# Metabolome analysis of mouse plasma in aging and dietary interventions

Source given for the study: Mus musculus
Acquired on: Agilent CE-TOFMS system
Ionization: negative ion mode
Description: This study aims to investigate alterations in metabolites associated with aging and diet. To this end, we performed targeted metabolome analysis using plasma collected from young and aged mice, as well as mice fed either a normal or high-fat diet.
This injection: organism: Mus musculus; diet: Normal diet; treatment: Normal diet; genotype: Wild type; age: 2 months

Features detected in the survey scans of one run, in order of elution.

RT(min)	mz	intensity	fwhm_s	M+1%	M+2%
1.25	61.089	3.3e3	13	-	-
1.25	60.708	3.1e3	3	-	-
1.26	120.734	3.1e3	4	-	-
1.27	121.907	1.4e3	7	-	-
1.28	61.605	1.6e3	6	-	-
1.30	61.249	2.3e3	4	-	-
1.30	92.548	1.8e3	7	-	-
1.31	60.184	6.8e3	24	-	-
1.31	121.566	1.7e3	7	-	-
1.33	58.865	4.0e3	5	-	-
1.34	124.036	3.2e3	6	-	-
1.34	118.261	2.0e3	5	-	-
1.34	121.431	1.8e3	3	-	-
1.34	72.995	1.6e3	46	-	-
1.34	682.023	1.6e3	64	-	-
1.35	58.515	2.3e3	5	-	-
1.35	61.874	1.4e3	5	-	-
1.35	61.952	1.3e3	5	-	-
1.37	59.945	7.4e3	4	-	-
1.37	106.025	2.0e3	8	-	-
1.40	194.984	3.0e3	13	-	-
1.40	62.024	2.4e3	5	-	-
1.41	60.166	6.7e3	3	-	-
1.41	120.433	4.4e3	9	-	-
1.41	60.945	2.5e3	3	-	-
1.42	61.094	3.0e3	7	-	-
1.42	61.614	1.7e3	11	-	-
1.43	92.447	2.4e3	15	-	-
1.44	118.299	1.9e3	13	-	-
1.44	118.362	1.9e3	5	-	-
1.44	91.035	1.6e3	13	-	-
1.44	121.881	1.4e3	5	-	-
1.45	60.577	3.5e3	5	-	-
1.46	77.996	4.7e3	101	-	-
1.46	58.967	4.4e3	5	-	-
1.46	194.989	2.7e3	4	-	-
1.46	121.355	2.1e3	7	-	-
1.47	121.496	1.9e3	5	-	-
1.48	73.032	1.3e3	17	-	-
1.50	60.917	2.5e3	6	-	-
1.51	120.523	3.8e3	7	-	-
1.51	194.984	2.8e3	11	-	-
1.51	121.843	1.4e3	5	-	-
1.52	60.500	3.9e3	8	-	-
1.52	120.753	2.8e3	6	-	-
1.52	118.539	1.8e3	5	-	-
1.53	92.224	4.2e3	9	-	-
1.53	122.036	2.8e3	5	-	-
1.53	123.989	2.3e3	8	-	-
1.53	294.981	2.1e3	123	-	-
1.53	61.934	1.4e3	5	-	-
1.54	92.621	1.5e3	11	-	-
1.55	60.166	6.9e3	7	-	-
1.56	121.143	2.6e3	5	-	-
1.56	121.182	2.4e3	5	-	-
1.57	124.040	3.3e3	4	-	-
1.57	94.992	1.6e3	37	-	-
1.60	120.638	3.2e3	5	-	-
1.60	120.984	2.4e3	7	-	-
1.61	122.031	2.7e3	5	-	-
1.62	120.459	4.2e3	8	-	-
1.62	61.902	1.3e3	5	-	-
1.64	60.256	5.8e3	7	-	-
1.64	60.963	2.6e3	7	-	-
1.64	121.419	2.0e3	3	-	-
1.66	122.041	2.9e3	6	-	-
1.66	120.971	2.3e3	6	-	-
1.66	123.993	2.1e3	20	-	-
1.67	60.184	6.5e3	6	-	-
1.67	124.036	3.3e3	9	-	-
1.67	61.669	1.8e3	4	-	-
1.71	194.989	2.9e3	11	-	-
1.71	121.804	1.5e3	6	-	-
1.72	60.166	6.5e3	5	-	-
1.72	77.999	4.1e3	6	-	-
1.72	58.856	3.9e3	8	-	-
1.72	92.291	3.5e3	7	-	-
1.73	92.191	5.4e3	7	-	-
1.74	121.214	2.2e3	5	-	-
1.74	118.933	1.7e3	5	-	-
1.75	94.991	1.5e3	13	-	-
1.76	92.336	3.0e3	12	-	-
1.76	118.021	1.7e3	10	-	-
1.76	118.590	1.7e3	5	-	-
1.77	120.332	4.9e3	4	-	-
1.77	106.021	2.0e3	15	-	-
1.79	92.229	4.1e3	5	-	-
1.79	118.767	1.7e3	4	-	-
1.80	124.040	3.6e3	9	-	-
1.81	59.909	7.8e3	5	-	-
1.82	61.281	2.1e3	5	-	-
1.82	121.240	2.1e3	3	-	-
1.83	124.036	3.2e3	28	-	-
1.83	61.235	2.2e3	13	-	-
1.84	59.842	9.0e3	5	-	-
1.84	58.686	3.8e3	7	-	-
1.87	60.121	8.5e3	4	-	-
1.87	119.981	6.4e3	11	-	-
1.87	120.268	5.4e3	7	-	-
1.87	91.037	2.3e3	5	-	-
1.87	118.413	1.9e3	5	-	-
1.87	61.637	1.5e3	6	-	-
1.89	118.141	2.0e3	6	-	-
1.90	61.668	1.7e3	5	-	-
1.90	62.094	1.4e3	5	-	-
1.92	58.669	4.0e3	5	-	-
1.92	121.432	1.9e3	4	-	-
1.93	60.573	3.6e3	4	-	-
1.93	75.980	2.4e3	25	-	-
1.93	60.963	2.3e3	7	-	-
1.94	106.023	2.0e3	19	-	-
1.94	344.977	1.3e3	21	-	-
1.95	92.257	3.8e3	7	-	-
1.95	118.192	1.9e3	6	-	-
1.96	62.099	1.3e3	5	-	-
1.99	59.949	7.5e3	4	-	-
1.99	58.624	3.9e3	5	-	-
1.99	61.213	2.3e3	7	-	-
1.99	118.882	1.5e3	7	-	-
2.00	92.162	5.6e3	5	-	-
2.00	120.894	2.6e3	8	-	-
2.00	118.369	2.0e3	5	-	-
2.01	121.599	1.6e3	9	-	-
2.01	65.997	1.4e3	17	-	-
2.02	194.984	2.8e3	22	-	-
2.02	92.671	1.4e3	4	-	-
2.03	121.669	1.6e3	5	-	-
2.03	92.632	1.5e3	4	-	-
2.04	682.030	1.4e3	3	-	-
2.05	60.166	6.7e3	10	-	-
2.05	92.190	4.8e3	9	-	-
2.05	58.691	4.1e3	7	-	-
2.05	118.097	1.9e3	5	-	-
2.05	61.454	1.8e3	5	-	-
2.05	61.655	1.5e3	7	-	-
2.06	60.323	5.3e3	5	-	-
2.06	121.394	1.9e3	6	-	-
2.07	58.910	3.9e3	10	-	-
2.07	120.664	3.1e3	5	-	-
2.07	61.902	1.4e3	5	-	-
2.09	120.536	3.7e3	5	-	-
2.10	60.184	6.6e3	13	-	-
2.10	60.600	3.6e3	5	-	-
2.10	118.122	2.0e3	9	-	-
2.11	62.057	1.4e3	5	-	-
2.13	119.841	8.0e3	6	-	-
2.13	120.792	2.8e3	7	-	-
2.13	118.274	2.1e3	3	-	-
2.15	61.235	2.3e3	8	-	-
2.15	121.522	1.8e3	10	-	-
2.15	94.991	1.5e3	10	-	-
2.16	92.336	3.0e3	7	-	-
2.16	118.185	2.0e3	14	-	-
2.18	194.989	2.7e3	17	-	-
2.19	60.410	4.5e3	9	-	-
2.20	123.989	2.4e3	5	-	-
2.21	92.453	2.2e3	5	-	-
2.21	61.509	1.7e3	5	-	-
2.22	61.322	2.0e3	7	-	-
2.22	61.787	1.5e3	3	-	-
2.23	120.173	7.3e3	13	-	-
2.23	61.427	1.8e3	6	-	-
2.24	58.838	4.2e3	9	-	-
2.24	61.094	3.1e3	5	-	-
2.24	62.030	2.4e3	11	-	-
2.24	92.565	1.6e3	5	-	-
2.26	60.867	2.7e3	5	-	-
2.28	72.997	1.5e3	4	-	-
2.28	121.900	1.4e3	5	-	-
2.29	61.504	1.8e3	5	-	-
2.30	119.828	8.2e3	9	-	-
2.30	58.918	4.0e3	9	-	-
2.30	60.727	3.1e3	5	-	-
2.30	118.457	1.9e3	3	-	-
2.31	194.984	2.6e3	24	-	-
2.31	123.993	2.1e3	23	-	-
2.31	118.933	1.8e3	5	-	-
2.31	61.773	1.5e3	5	-	-
2.31	62.066	1.3e3	4	-	-
2.32	92.314	3.2e3	7	-	-
2.32	61.108	2.9e3	5	-	-
2.33	59.950	7.4e3	7	-	-
2.33	121.688	1.5e3	8	-	-
2.36	60.202	6.3e3	4	-	-
2.36	92.346	3.1e3	7	-	-
2.36	106.025	2.2e3	14	-	-
2.38	62.025	2.5e3	7	-	-
2.39	61.354	2.0e3	7	-	-
2.39	61.701	1.6e3	3	-	-
2.39	72.993	1.5e3	9	-	-
2.40	118.191	2.0e3	7	-	-
2.40	61.847	1.5e3	6	-	-
2.41	60.143	7.3e3	5	-	-
2.41	60.166	6.8e3	11	-	-
2.42	120.173	7.3e3	5	-	-
2.42	60.536	3.8e3	5	-	-
2.43	120.415	4.3e3	7	-	-
2.43	124.036	3.2e3	152	-	-
2.43	94.992	1.7e3	42	-	-
2.44	118.179	1.9e3	5	-	-
2.45	58.833	4.2e3	3	-	-
2.45	60.808	2.8e3	8	-	-
2.45	120.932	2.5e3	7	-	-
2.45	121.733	1.6e3	5	-	-
2.46	60.265	5.7e3	7	-	-
2.48	118.666	1.8e3	7	-	-
2.48	89.024	1.5e3	8	-	-
2.49	121.214	2.2e3	5	-	-
2.49	65.998	1.4e3	10	-	-
2.50	60.184	6.8e3	51	-	-
2.50	58.909	4.0e3	7	-	-
2.51	120.351	5.1e3	7	-	-
2.51	194.989	2.5e3	7	-	-
2.52	344.977	1.5e3	75	-	-
2.53	120.574	3.8e3	5	-	-
2.53	682.022	1.5e3	41	-	-
2.53	61.728	1.5e3	9	-	-
2.53	61.952	1.4e3	5	-	-
2.53	72.993	1.4e3	22	-	-
2.54	61.696	1.5e3	8	-	-
2.54	62.075	1.3e3	4	-	-
2.55	58.860	4.0e3	10	-	-
2.55	92.452	2.3e3	7	-	-
2.55	118.432	1.9e3	11	-	-
2.55	61.354	1.9e3	7	-	-
2.55	118.939	1.7e3	5	-	-
2.55	121.689	1.4e3	3	-	-
2.55	91.035	1.4e3	11	-	-
2.55	77.023	1.3e3	5	-	-
2.59	120.204	6.1e3	5	-	-
2.59	106.021	2.0e3	17	-	-
2.59	61.852	1.4e3	6	-	-
2.60	121.149	2.7e3	6	-	-
2.62	92.291	3.5e3	8	-	-
2.62	61.290	2.1e3	7	-	-
2.62	123.989	2.0e3	7	-	-
2.63	60.854	2.7e3	8	-	-
2.64	118.856	1.6e3	6	-	-
2.67	61.194	2.3e3	5	-	-
2.68	58.669	4.0e3	6	-	-
2.68	61.240	2.3e3	5	-	-
2.69	61.477	1.7e3	5	-	-
2.71	60.112	8.6e3	6	-	-
2.71	58.727	4.0e3	5	-	-
2.71	118.927	1.7e3	5	-	-
2.71	118.894	1.6e3	5	-	-
2.72	122.041	2.9e3	7	-	-
2.72	61.427	1.8e3	8	-	-
2.73	59.913	7.8e3	4	-	-
2.74	123.988	2.1e3	5	-	-
2.74	118.552	1.8e3	5	-	-
2.75	194.989	2.6e3	17	-	-
2.75	62.031	2.3e3	4	-	-
2.75	118.729	1.7e3	7	-	-
2.77	120.173	7.3e3	18	-	-
2.78	60.166	7.0e3	24	-	-
2.78	58.896	4.0e3	5	-	-
2.78	121.830	1.4e3	11	-	-
2.81	60.148	7.3e3	5	-	-
2.81	94.018	4.0e3	9	-	-
2.81	92.470	2.2e3	5	-	-
2.82	60.121	9.0e3	13	-	-
2.82	60.609	3.6e3	5	-	-
2.82	134.043	2.8e3	94	-	-
2.82	106.021	2.0e3	13	-	-
2.83	61.089	3.2e3	5	-	-
2.83	92.313	3.1e3	5	-	-
2.83	194.984	2.3e3	6	-	-
2.83	121.753	1.4e3	6	-	-
2.85	118.387	1.9e3	6	-	-
2.85	118.337	1.9e3	5	-	-
2.87	123.993	2.0e3	20	-	-
2.87	61.600	1.7e3	4	-	-
2.87	96.973	1.6e3	283	-	-
2.89	121.188	2.5e3	7	-	-
2.91	72.993	1.5e3	9	-	-
2.92	60.243	5.9e3	6	-	-
2.92	60.627	3.5e3	3	-	-
2.92	61.893	1.4e3	7	-	-
2.94	121.252	2.2e3	6	-	-
2.95	118.375	1.9e3	7	-	-
2.95	92.537	1.8e3	10	-	-
2.97	120.804	2.8e3	6	-	-
2.97	118.717	1.7e3	4	-	-
2.98	118.933	1.7e3	7	-	-
3.01	61.090	3.3e3	25	-	-
3.01	121.317	2.0e3	5	-	-
3.01	61.920	1.4e3	7	-	-
3.02	58.802	4.3e3	3	-	-
3.02	61.518	1.6e3	7	-	-
3.03	60.536	3.8e3	6	-	-
3.03	94.991	1.6e3	9	-	-
3.04	60.202	6.4e3	3	-	-
3.04	118.438	1.9e3	7	-	-
3.04	61.381	1.9e3	6	-	-
3.08	58.784	4.1e3	5	-	-
3.08	682.024	1.4e3	19	-	-
3.09	118.356	2.0e3	3	-	-
3.10	58.918	3.9e3	6	-	-
3.10	60.958	2.6e3	9	-	-
3.10	121.535	1.7e3	5	-	-
3.12	60.378	4.8e3	4	-	-
3.12	92.738	1.3e3	6	-	-
3.13	92.162	5.2e3	5	-	-
3.13	61.372	1.9e3	7	-	-
3.13	77.023	1.5e3	13	-	-
3.14	123.989	2.1e3	3	-	-
3.14	61.801	1.5e3	6	-	-
3.14	92.693	1.4e3	4	-	-
3.15	120.383	4.7e3	5	-	-
3.17	61.240	2.3e3	11	-	-
3.18	120.325	5.0e3	3	-	-
3.19	61.719	1.5e3	5	-	-
3.20	118.286	2.1e3	5	-	-
3.21	106.025	1.9e3	14	-	-
3.21	61.952	1.4e3	5	-	-
3.22	122.036	2.8e3	9	-	-
3.22	118.103	2.0e3	3	-	-
3.22	61.892	1.4e3	7	-	-
3.24	58.972	4.2e3	9	-	-
3.26	120.173	7.4e3	9	-	-
3.26	60.745	3.1e3	7	-	-
3.26	194.984	2.5e3	6	-	-
3.26	118.148	2.0e3	5	-	-
3.27	120.223	6.8e3	7	-	-
3.27	60.858	2.8e3	9	-	-
3.27	123.989	2.1e3	7	-	-
3.27	61.709	1.6e3	4	-	-
3.28	58.941	4.5e3	7	-	-
3.28	120.421	4.5e3	7	-	-
3.28	58.807	4.4e3	7	-	-
3.28	61.381	1.9e3	5	-	-
3.28	121.586	1.7e3	5	-	-
3.28	682.028	1.5e3	7	-	-
3.28	62.085	1.3e3	6	-	-
3.29	62.131	1.3e3	7	-	-
3.31	60.166	6.6e3	7	-	-
3.32	60.184	6.7e3	7	-	-
3.32	123.993	2.1e3	28	-	-
3.33	60.672	3.3e3	11	-	-
3.33	118.927	1.7e3	4	-	-
3.33	61.764	1.5e3	9	-	-
3.34	58.731	4.2e3	11	-	-
3.34	118.350	2.0e3	9	-	-
3.36	120.312	5.1e3	5	-	-
3.36	58.918	4.1e3	13	-	-
3.36	118.255	2.0e3	5	-	-
3.36	121.394	1.8e3	7	-	-
3.37	61.199	2.4e3	8	-	-
3.37	118.286	2.0e3	5	-	-
3.37	118.615	1.7e3	7	-	-
3.37	61.792	1.5e3	5	-	-
3.39	682.029	1.5e3	5	-	-
3.41	92.147	9.3e3	3	-	-
3.41	121.958	1.4e3	5	-	-
3.42	134.044	2.8e3	62	-	-
3.44	194.984	2.6e3	9	-	-
3.46	92.162	5.7e3	10	-	-
3.46	92.761	1.3e3	5	-	-
3.46	89.024	1.3e3	29	-	-
3.47	120.281	5.3e3	7	-	-
3.47	60.677	3.3e3	5	-	-
3.47	60.836	2.8e3	8	-	-
3.47	61.135	2.6e3	5	-	-
3.47	75.980	2.2e3	69	-	-
3.47	121.406	1.8e3	3	-	-
3.47	118.933	1.8e3	7	-	-
3.48	61.267	2.3e3	4	-	-
3.48	106.021	2.1e3	5	-	-
3.48	121.611	1.6e3	6	-	-
3.49	120.638	3.3e3	4	-	-
3.49	106.025	2.2e3	21	-	-
3.50	194.989	2.6e3	9	-	-
3.50	72.995	1.5e3	65	-	-
3.51	58.842	4.1e3	3	-	-
3.51	120.887	2.7e3	5	-	-
3.51	121.214	2.3e3	6	-	-
3.52	121.144	3.1e3	7	-	-
3.52	121.355	1.8e3	7	-	-
3.52	62.103	1.4e3	4	-	-
3.53	60.129	8.7e3	5	-	-
3.53	61.308	2.0e3	5	-	-
3.54	92.218	4.2e3	5	-	-
3.54	122.036	2.6e3	9	-	-
3.56	58.482	2.0e3	7	-	-
3.56	61.847	1.3e3	6	-	-
3.57	60.166	7.1e3	25	-	-
3.57	92.403	2.9e3	4	-	-
3.57	61.240	2.2e3	3	-	-
3.57	92.570	1.8e3	7	-	-
3.58	61.372	1.9e3	7	-	-
3.59	119.777	9.3e3	5	-	-
3.59	120.791	2.9e3	7	-	-
3.60	121.528	1.7e3	7	-	-
3.62	94.995	1.6e3	7	-	-
3.62	61.645	1.6e3	9	-	-
3.63	134.047	2.5e3	7	-	-
3.64	62.026	2.4e3	5	-	-
3.66	194.983	2.9e3	9	-	-
3.67	106.021	2.1e3	17	-	-
